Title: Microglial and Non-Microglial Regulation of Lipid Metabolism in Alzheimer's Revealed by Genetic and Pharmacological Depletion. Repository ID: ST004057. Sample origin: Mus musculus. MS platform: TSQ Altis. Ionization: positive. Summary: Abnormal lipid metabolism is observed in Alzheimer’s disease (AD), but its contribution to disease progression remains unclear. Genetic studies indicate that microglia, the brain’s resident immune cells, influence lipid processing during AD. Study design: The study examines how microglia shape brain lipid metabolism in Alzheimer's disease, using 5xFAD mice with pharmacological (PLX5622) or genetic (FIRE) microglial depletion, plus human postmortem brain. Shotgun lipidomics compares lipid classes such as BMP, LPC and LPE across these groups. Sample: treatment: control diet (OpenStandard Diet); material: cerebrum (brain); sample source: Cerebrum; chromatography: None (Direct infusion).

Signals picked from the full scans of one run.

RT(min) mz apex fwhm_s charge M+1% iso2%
5.12 671.5 4.0e5 18 - - -
5.12 929.8 3.4e5 18 - - -
5.12 826.9 2.6e5 248 - - -
5.12 880.6 2.6e5 273 - - -
5.12 620.4 2.4e5 253 - - -
5.12 934.5 2.4e5 265 - - -
5.13 779.7 6.5e5 250 - - -
5.13 972.3 3.6e5 14 - - -
5.13 902.3 2.5e5 249 - - -
5.13 613.2 2.4e5 5 - - -
5.13 657.5 2.3e5 253 - - -
5.13 745.3 2.3e5 5 - - -
5.13 941.3 2.3e5 18 - - -
5.13 871.8 2.3e5 7 - - -
5.13 869.7 2.2e5 10 - - -
5.13 962.5 2.2e5 257 - - -
5.14 708.2 3.7e5 252 - - -
5.14 645.5 2.7e5 254 - - -
5.14 702.1 2.6e5 21 - - -
5.14 705.1 2.5e5 16 - - -
5.14 901.1 2.3e5 8 - - -
5.16 883.8 3.5e5 13 - - -
5.16 885.8 2.6e5 309 - - -
5.16 876.4 2.3e5 8 - - -
5.17 731.1 3.4e5 4 - - -
5.17 685.5 3.4e5 260 - - -
5.17 863.9 2.8e5 7 - - -
5.17 687.5 2.8e5 18 - - -
5.17 732.2 2.7e5 278 - - -
5.17 744.5 2.5e5 280 - - -
5.17 878.4 2.5e5 254 1 82 -
5.17 686.6 2.4e5 18 - - -
5.18 934.0 3.3e5 12 - - -
5.18 856.7 2.9e5 263 - - -
5.20 751.5 5.8e5 254 - - -
5.20 700.0 3.0e5 2 - - -
5.20 717.4 2.9e5 24 - - -
5.20 946.6 2.6e5 260 - - -
5.20 908.7 2.3e5 269 - - -
5.20 981.0 2.2e5 261 - - -
